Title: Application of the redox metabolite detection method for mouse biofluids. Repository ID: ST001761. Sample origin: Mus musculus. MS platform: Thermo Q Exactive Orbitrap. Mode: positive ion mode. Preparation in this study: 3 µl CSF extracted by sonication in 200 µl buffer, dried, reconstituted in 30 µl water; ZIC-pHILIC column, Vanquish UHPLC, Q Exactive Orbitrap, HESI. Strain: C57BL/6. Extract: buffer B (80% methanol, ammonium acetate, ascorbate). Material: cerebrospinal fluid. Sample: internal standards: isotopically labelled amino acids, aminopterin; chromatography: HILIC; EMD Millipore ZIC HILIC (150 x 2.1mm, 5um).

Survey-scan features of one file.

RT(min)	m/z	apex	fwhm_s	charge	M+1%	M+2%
9.99	332.005	2.1e4	16	-	-	-
9.99	122.060	2.1e4	24	-	-	-
9.99	165.068	1.8e4	11	-	-	-
9.99	278.268	1.7e4	10	-	-	-
10.03	140.959	3.5e4	68	-	-	-
10.03	166.065	2.6e4	52	-	-	-
10.03	142.086	2.5e4	30	-	-	-
10.03	140.082	1.7e4	13	-	-	-
10.03	188.129	1.7e4	22	-	-	-
10.06	265.992	2.8e4	16	-	-	-
10.06	304.899	2.4e4	18	-	-	-
10.06	336.310	1.6e4	15	-	-	-
10.10	203.223	5.5e4	80	-	-	-
10.10	237.996	4.6e4	11	-	-	-
10.10	221.998	4.0e4	11	-	-	-
10.10	223.119	3.9e4	12	-	-	-
10.10	234.149	2.7e4	18	-	-	-
10.10	113.071	2.6e4	13	-	-	-
10.10	364.136	2.4e4	9	-	-	-
10.10	164.128	2.3e4	13	-	-	-
10.10	122.096	2.1e4	24	-	-	-
10.10	278.247	1.9e4	9	-	-	-
10.10	314.008	1.9e4	10	-	-	-
10.14	184.181	6.3e4	77	-	-	-
10.14	298.100	5.5e4	15	-	-	-
10.14	216.014	5.2e4	15	-	-	-
10.14	234.025	5.1e4	11	-	-	-
10.14	188.053	3.7e4	22	-	-	-
10.14	232.017	3.7e4	23	-	-	-
10.14	114.066	3.2e4	20	-	-	-
10.14	236.897	2.6e4	44	-	-	-
10.14	250.014	2.2e4	11	-	-	-
10.14	320.082	2.0e4	11	-	-	-
10.14	142.134	1.8e4	11	-	-	-
10.17	197.008	2.6e4	38	-	-	-
10.17	211.169	2.6e4	13	-	-	-
10.17	130.933	2.1e4	11	-	-	-
10.21	685.202	2.3e4	28	-	-	-
10.25	234.917	6.6e4	64	-	-	-
10.25	182.165	6.1e4	58	-	-	-
10.25	210.196	6.1e4	78	-	-	-
10.25	213.048	5.5e4	28	-	-	-
10.25	268.893	5.2e4	38	-	-	-
10.25	126.102	2.6e4	37	-	-	-
10.25	244.190	2.5e4	24	-	-	-
10.25	127.112	2.5e4	15	-	-	-
10.25	759.219	2.4e4	11	-	-	-
10.25	170.117	2.3e4	9	-	-	-
10.25	166.107	2.2e4	22	-	-	-
10.25	327.252	2.2e4	9	-	-	-
10.25	237.169	2.2e4	13	-	-	-
10.25	198.112	2.1e4	18	-	-	-
10.25	132.102	2.0e4	11	-	-	-
10.25	218.895	2.0e4	24	-	-	-
10.25	220.919	1.7e4	11	-	-	-
10.25	183.138	1.7e4	9	-	-	-
10.25	306.300	1.6e4	9	-	-	-
10.25	145.122	1.4e4	11	-	-	-
10.28	120.972	4.9e4	46	-	-	-
10.28	122.006	4.5e4	84	-	-	-
10.28	203.955	3.8e4	57	-	-	-
10.28	372.065	3.4e4	39	-	-	-
10.28	226.936	3.3e4	64	-	-	-
10.28	424.362	2.9e4	55	-	-	-
10.28	117.139	2.9e4	9	-	-	-
10.28	193.122	2.4e4	13	-	-	-
10.28	123.080	2.4e4	18	-	-	-
10.28	169.086	2.3e4	22	-	-	-
10.28	198.001	2.1e4	15	-	-	-
10.28	166.046	2.1e4	13	-	-	-
10.32	168.946	5.4e4	68	-	-	-
10.32	308.885	3.0e4	35	-	-	-
10.32	223.063	2.8e4	74	-	-	-
10.36	349.054	2.9e4	9	-	-	-
10.36	168.123	2.6e4	50	-	-	-
10.36	154.086	2.5e4	24	-	-	-
10.36	117.102	2.3e4	50	-	-	-
10.36	236.113	2.2e4	33	-	-	-
10.36	129.066	2.0e4	11	-	-	-
10.39	96.957	5.3e4	88	-	-	-
10.39	293.009	4.3e4	15	-	-	-
10.39	102.091	2.6e4	15	-	-	-
10.39	191.066	2.3e4	22	-	-	-
10.39	197.154	2.1e4	22	-	-	-
10.39	180.159	2.1e4	22	-	-	-
10.39	247.226	1.9e4	22	-	-	-
10.39	182.024	1.6e4	11	-	-	-
10.43	226.000	3.1e4	20	-	-	-
10.43	127.075	2.6e4	24	-	-	-
10.43	248.042	1.9e4	11	-	-	-
10.43	374.903	1.9e4	18	-	-	-
10.43	230.066	1.9e4	9	-	-	-
10.43	118.050	1.5e4	9	-	-	-
10.47	172.980	7.5e4	18	-	-	-
10.47	278.940	4.4e4	22	-	-	-
10.47	251.041	3.8e4	13	-	-	-
10.47	284.956	2.9e4	15	-	-	-
10.47	153.127	2.7e4	15	-	-	-
10.47	139.075	2.4e4	44	-	-	-
10.47	128.071	2.4e4	24	-	-	-
10.47	181.122	2.3e4	9	-	-	-
10.47	196.105	2.3e4	11	-	-	-
10.47	332.999	2.2e4	18	-	-	-
10.47	107.070	2.1e4	9	-	-	-
10.47	186.185	2.1e4	9	-	-	-
10.47	350.928	2.1e4	15	-	-	-
10.50	82.014	5.3e4	298	-	-	-
10.50	210.022	5.3e4	18	-	-	-
10.50	266.946	3.2e4	13	-	-	-
10.50	417.039	3.0e4	15	-	-	-
10.50	172.097	2.9e4	11	-	-	-
10.50	165.051	2.5e4	11	-	-	-
10.50	72.081	2.5e4	22	-	-	-
10.50	130.933	2.4e4	13	-	-	-
10.50	400.254	2.2e4	13	-	-	-
10.50	260.938	2.2e4	15	-	-	-
10.50	170.129	2.2e4	31	-	-	-
10.50	170.117	2.1e4	13	-	-	-
10.50	472.339	2.1e4	15	-	-	-
10.50	175.112	2.1e4	20	-	-	-
10.50	317.149	1.7e4	9	-	-	-
10.54	422.975	7.7e4	18	-	-	-
10.54	252.009	7.6e4	11	-	-	-
10.54	444.957	5.0e4	20	-	-	-
10.54	203.988	3.7e4	11	-	-	-
10.54	273.990	3.6e4	11	-	-	-
10.54	279.974	3.5e4	15	-	-	-
10.54	166.097	3.3e4	94	-	-	-
10.54	452.002	3.2e4	11	-	-	-
10.54	102.091	3.0e4	11	-	-	-
10.54	262.962	2.8e4	18	-	-	-
10.54	238.956	2.7e4	11	-	-	-
10.54	362.210	2.5e4	26	-	-	-
10.54	122.060	2.4e4	13	-	-	-
10.54	75.093	2.3e4	11	-	-	-
10.54	126.055	2.2e4	11	-	-	-
10.54	438.940	2.2e4	18	-	-	-
10.54	220.182	2.2e4	18	-	-	-
10.54	180.110	2.2e4	11	-	-	-
10.54	309.226	2.1e4	9	-	-	-
10.54	117.139	2.1e4	13	-	-	-
10.54	203.143	1.7e4	9	-	-	-
10.58	142.026	3.2e4	11	-	-	-
10.58	300.921	2.7e4	9	-	-	-
10.58	416.958	2.5e4	13	-	-	-
10.58	109.101	2.5e4	15	-	-	-
10.58	332.005	2.4e4	33	-	-	-
10.58	278.268	2.2e4	11	-	-	-
10.58	137.096	2.0e4	9	-	-	-
10.58	170.165	2.0e4	13	-	-	-
10.58	215.164	2.0e4	11	-	-	-
10.61	145.170	4.6e4	24	-	-	-
10.61	468.389	4.1e4	18	-	-	-
10.61	664.461	4.0e4	18	-	-	-
10.61	250.051	3.7e4	35	-	-	-
10.61	408.272	3.5e4	26	-	-	-
10.61	327.252	3.5e4	33	-	-	-
10.61	394.352	3.4e4	26	-	-	-
10.61	570.456	3.1e4	15	-	-	-
10.61	140.118	3.1e4	26	-	-	-
10.61	364.136	3.1e4	11	-	-	-
10.61	127.086	3.1e4	9	-	-	-
10.61	380.336	2.9e4	15	-	-	-
10.61	230.139	2.8e4	18	-	-	-
10.61	211.169	2.6e4	26	-	-	-
10.61	340.393	2.5e4	13	-	-	-
10.61	425.287	2.5e4	9	-	-	-
10.61	358.979	2.4e4	18	-	-	-
10.61	138.091	2.4e4	22	-	-	-
10.61	143.081	2.4e4	11	-	-	-
10.61	488.300	2.4e4	31	-	-	-
10.61	512.415	2.3e4	9	-	-	-
10.61	226.097	2.3e4	9	-	-	-
10.61	518.431	2.3e4	15	-	-	-
10.61	297.057	2.1e4	20	-	-	-
10.61	106.086	2.0e4	11	-	-	-
10.61	238.180	1.9e4	15	-	-	-
10.61	158.118	1.8e4	11	-	-	-
10.61	123.080	1.8e4	20	-	-	-
10.65	132.077	5.4e4	9	-	-	-
10.65	142.969	4.4e4	20	-	-	-
10.65	214.180	3.3e4	22	-	-	-
10.65	246.060	3.3e4	13	-	-	-
10.65	392.964	3.1e4	11	-	-	-
10.65	261.120	2.8e4	22	-	-	-
10.65	116.107	2.6e4	11	-	-	-
10.65	189.148	2.1e4	9	-	-	-
10.65	252.159	1.9e4	22	-	-	-
10.65	115.075	1.7e4	9	-	-	-
10.65	159.157	1.5e4	15	-	-	-
10.69	120.987	4.8e4	15	-	-	-
10.69	214.954	3.9e4	9	-	-	-
10.69	178.992	3.5e4	15	-	-	-
10.69	185.153	2.1e4	28	-	-	-
10.69	132.102	1.8e4	24	-	-	-
10.69	222.112	1.7e4	13	-	-	-
10.72	452.986	5.9e4	22	-	-	-
10.72	125.038	3.3e4	26	-	-	-
10.72	685.201	3.3e4	61	-	-	-
10.72	192.972	2.8e4	11	-	-	-
10.72	220.177	2.8e4	180	-	-	-
10.72	474.968	2.6e4	13	-	-	-
10.72	122.096	2.1e4	9	-	-	-
10.72	225.196	2.1e4	26	-	-	-
10.76	98.984	4.2e4	48	-	-	-
10.76	153.127	2.5e4	22	-	-	-
10.76	240.142	2.1e4	13	-	-	-
10.76	520.435	1.8e4	18	-	-	-
10.76	118.068	1.7e4	18	-	-	-
10.76	191.128	1.6e4	9	-	-	-
10.79	233.113	6.6e4	13	-	-	-
10.79	174.992	4.2e4	88	-	-	-
10.79	446.968	3.0e4	13	-	-	-
10.79	186.185	2.6e4	42	-	-	-
10.79	206.067	2.2e4	13	-	-	-
10.79	167.081	1.8e4	11	-	-	-
10.83	268.966	7.7e4	22	-	-	-
10.83	498.960	5.2e4	22	-	-	-
10.83	332.998	2.7e4	46	-	-	-
10.83	329.029	2.5e4	20	-	-	-
10.83	434.943	2.3e4	13	-	-	-
10.83	197.154	2.3e4	11	-	-	-
10.83	226.097	1.9e4	11	-	-	-
10.83	449.021	1.8e4	11	-	-	-
10.87	216.018	7.3e4	26	-	-	-
10.87	162.998	7.2e4	24	-	-	-
10.87	454.997	6.3e4	15	-	-	-
10.87	200.040	5.9e4	18	-	-	-
10.87	294.006	5.3e4	28	-	-	-
10.87	728.965	5.1e4	11	-	-	-
10.87	257.044	3.9e4	28	-	-	-
10.87	580.322	3.8e4	15	-	-	-
10.87	734.981	3.7e4	11	-	-	-
10.87	712.999	3.3e4	9	-	-	-
10.87	144.102	2.7e4	22	-	-	-
10.87	490.982	2.6e4	15	-	-	-
10.87	427.039	2.4e4	11	-	-	-
10.87	296.956	2.2e4	13	-	-	-
10.87	189.148	2.1e4	15	-	-	-
10.87	183.102	2.0e4	11	-	-	-
10.87	301.070	2.0e4	11	-	-	-
10.87	185.092	2.0e4	9	-	-	-
10.87	79.021	1.6e4	9	-	-	-
10.90	309.984	7.0e4	37	-	-	-
10.90	461.002	6.0e4	15	-	-	-
10.90	241.066	4.2e4	13	-	-	-
10.90	196.982	4.1e4	26	-	-	-
10.90	240.033	3.6e4	35	-	-	-
10.90	706.983	3.2e4	11	-	-	-
10.90	157.122	2.7e4	77	-	-	-
10.94	165.051	4.3e4	24	-	-	-
10.94	383.013	2.8e4	13	-	-	-
10.94	223.063	2.5e4	31	-	-	-
10.94	278.268	2.1e4	39	-	-	-
10.94	550.217	1.9e4	31	-	-	-
10.94	222.112	1.7e4	15	-	-	-
10.98	356.966	4.7e4	31	-	-	-
10.98	490.123	4.1e4	22	-	-	-
10.98	167.154	3.9e4	11	-	-	-
10.98	526.430	3.6e4	13	-	-	-
10.98	570.457	3.1e4	13	-	-	-
10.98	193.002	3.1e4	24	-	-	-
10.98	600.518	3.0e4	37	-	-	-
10.98	340.267	2.8e4	15	-	-	-
10.98	160.120	2.8e4	48	-	-	-
10.98	445.984	2.7e4	9	-	-	-
10.98	251.046	2.7e4	9	-	-	-
10.98	190.050	2.6e4	22	-	-	-
10.98	127.075	2.5e4	31	-	-	-
10.98	72.081	2.5e4	11	-	-	-
10.98	111.055	2.5e4	31	-	-	-
10.98	237.169	2.2e4	24	-	-	-
10.98	132.102	2.0e4	9	-	-	-
10.98	113.071	1.9e4	9	-	-	-
10.98	526.961	1.9e4	28	-	-	-
10.98	126.091	1.8e4	11	-	-	-
10.98	448.349	1.7e4	9	-	-	-
10.98	329.059	1.5e4	11	-	-	-
11.01	243.980	5.4e4	13	-	-	-
11.01	351.066	4.4e4	18	-	-	-
11.01	452.002	4.1e4	13	-	-	-
11.01	90.091	3.4e4	42	-	-	-
11.01	150.128	3.4e4	9	-	-	-
11.01	98.984	3.2e4	11	-	-	-
11.01	185.092	3.1e4	13	-	-	-
11.01	149.060	3.0e4	191	-	-	-
11.01	122.096	2.9e4	48	-	-	-
11.01	238.180	2.8e4	22	-	-	-
11.01	172.097	2.7e4	53	-	-	-
11.01	225.196	2.4e4	9	-	-	-
11.01	444.331	2.4e4	22	-	-	-
11.01	380.336	2.3e4	26	-	-	-
11.01	261.120	2.3e4	37	-	-	-
11.01	142.086	2.2e4	33	-	-	-
11.01	512.415	1.7e4	15	-	-	-
11.01	123.080	1.6e4	11	-	-	-
11.01	239.128	1.5e4	9	-	-	-
11.05	177.050	4.7e4	13	-	-	-
11.05	330.932	3.1e4	20	-	-	-
11.05	314.967	2.2e4	31	-	-	-
11.05	203.143	2.1e4	9	-	-	-
11.09	308.950	5.9e4	42	-	-	-
11.09	292.972	4.3e4	44	-	-	-
11.09	296.956	3.0e4	22	-	-	-
11.09	220.182	2.7e4	9	-	-	-
11.09	139.075	2.3e4	11	-	-	-
11.09	180.110	2.3e4	31	-	-	-
11.09	180.159	2.2e4	9	-	-	-
11.09	197.153	2.0e4	42	-	-	-
11.12	291.129	2.8e4	11	-	-	-
11.12	488.300	2.5e4	9	-	-	-
11.12	372.940	2.0e4	9	-	-	-
11.12	280.162	1.7e4	11	-	-	-
11.12	361.365	1.4e4	13	-	-	-
11.16	202.990	4.1e4	33	-	-	-
11.16	138.091	2.4e4	11	-	-	-
11.16	166.064	2.4e4	37	-	-	-
11.16	140.118	2.2e4	15	-	-	-
11.16	358.979	1.8e4	11	-	-	-
11.16	145.122	1.5e4	11	-	-	-
11.20	305.097	6.9e4	13	-	-	-
11.20	327.078	5.2e4	26	-	-	-
11.20	290.948	3.8e4	33	-	-	-
11.20	236.112	2.5e4	44	-	-	-
11.20	193.122	2.4e4	44	-	-	-
11.20	464.143	2.4e4	15	-	-	-
11.20	380.938	2.3e4	20	-	-	-
11.20	166.107	2.2e4	13	-	-	-
11.20	400.253	2.1e4	9	-	-	-
11.20	117.102	2.0e4	9	-	-	-
11.23	203.223	4.1e4	46	-	-	-
11.23	125.038	2.9e4	11	-	-	-
11.23	304.299	2.9e4	42	-	-	-
11.23	362.210	2.5e4	15	-	-	-
11.23	424.363	2.5e4	9	-	-	-
11.23	240.142	2.4e4	11	-	-	-
11.23	297.058	2.3e4	13	-	-	-
11.23	374.062	2.1e4	9	-	-	-
11.23	250.051	1.9e4	26	-	-	-
11.23	132.102	1.8e4	13	-	-	-
11.23	116.107	1.7e4	22	-	-	-
11.23	405.299	1.6e4	15	-	-	-
11.23	226.097	1.6e4	9	-	-	-
11.27	493.349	3.3e4	35	-	-	-
11.27	332.005	2.6e4	11	-	-	-
11.27	340.267	2.3e4	9	-	-	-
11.27	448.349	2.0e4	18	-	-	-
11.27	198.112	1.9e4	15	-	-	-
11.27	158.117	1.7e4	9	-	-	-
11.31	180.110	2.4e4	31	-	-	-
11.34	164.930	4.8e4	26	-	-	-
11.34	186.959	3.1e4	11	-	-	-
11.34	142.969	2.5e4	13	-	-	-
11.34	427.094	2.3e4	9	-	-	-
11.34	181.122	2.3e4	33	-	-	-
11.34	274.910	2.3e4	11	-	-	-
11.34	223.063	2.1e4	11	-	-	-
11.34	183.138	1.8e4	20	-	-	-
11.38	445.119	2.2e4	24	-	-	-
11.38	130.933	2.2e4	26	-	-	-
11.38	127.112	1.9e4	22	-	-	-
11.38	351.937	1.8e4	18	-	-	-
11.38	128.071	1.8e4	18	-	-	-
11.42	142.948	4.8e4	46	-	-	-
11.42	124.041	3.5e4	20	-	-	-
11.42	140.959	2.8e4	24	-	-	-
11.42	109.101	2.7e4	26	-	-	-
11.42	125.096	2.5e4	42	-	-	-
11.42	74.060	2.3e4	22	-	-	-
11.42	266.914	2.3e4	9	-	-	-
11.42	512.415	1.7e4	26	-	-	-
11.45	268.893	3.8e4	26	-	-	-
11.45	316.188	3.6e4	20	-	-	-
11.45	557.246	2.9e4	42	-	-	-
11.45	101.060	2.9e4	215	-	-	-
11.45	139.075	2.5e4	31	-	-	-
11.45	260.196	2.4e4	18	-	-	-
11.45	183.101	2.3e4	37	-	-	-
11.45	336.310	2.2e4	11	-	-	-
11.45	188.129	2.1e4	33	-	-	-
11.45	196.105	2.0e4	18	-	-	-
11.45	193.159	2.0e4	15	-	-	-
11.45	191.128	2.0e4	11	-	-	-
11.45	230.139	1.9e4	18	-	-	-
11.45	220.919	1.8e4	15	-	-	-
11.45	432.237	1.7e4	9	-	-	-
11.49	125.038	3.2e4	22	-	-	-
11.49	374.903	3.1e4	24	-	-	-
11.49	421.321	3.0e4	142	-	-	-
11.49	226.936	2.7e4	22	-	-	-
11.49	132.102	2.7e4	15	-	-	-
11.49	120.044	2.6e4	72	-	-	-
11.49	236.897	2.5e4	22	-	-	-
11.49	322.909	2.4e4	15	-	-	-
11.49	153.127	2.3e4	31	-	-	-
11.49	142.086	2.2e4	11	-	-	-
11.49	526.430	2.1e4	9	-	-	-
11.49	217.950	2.1e4	11	-	-	-
11.49	111.117	2.1e4	9	-	-	-
11.49	154.086	2.0e4	22	-	-	-
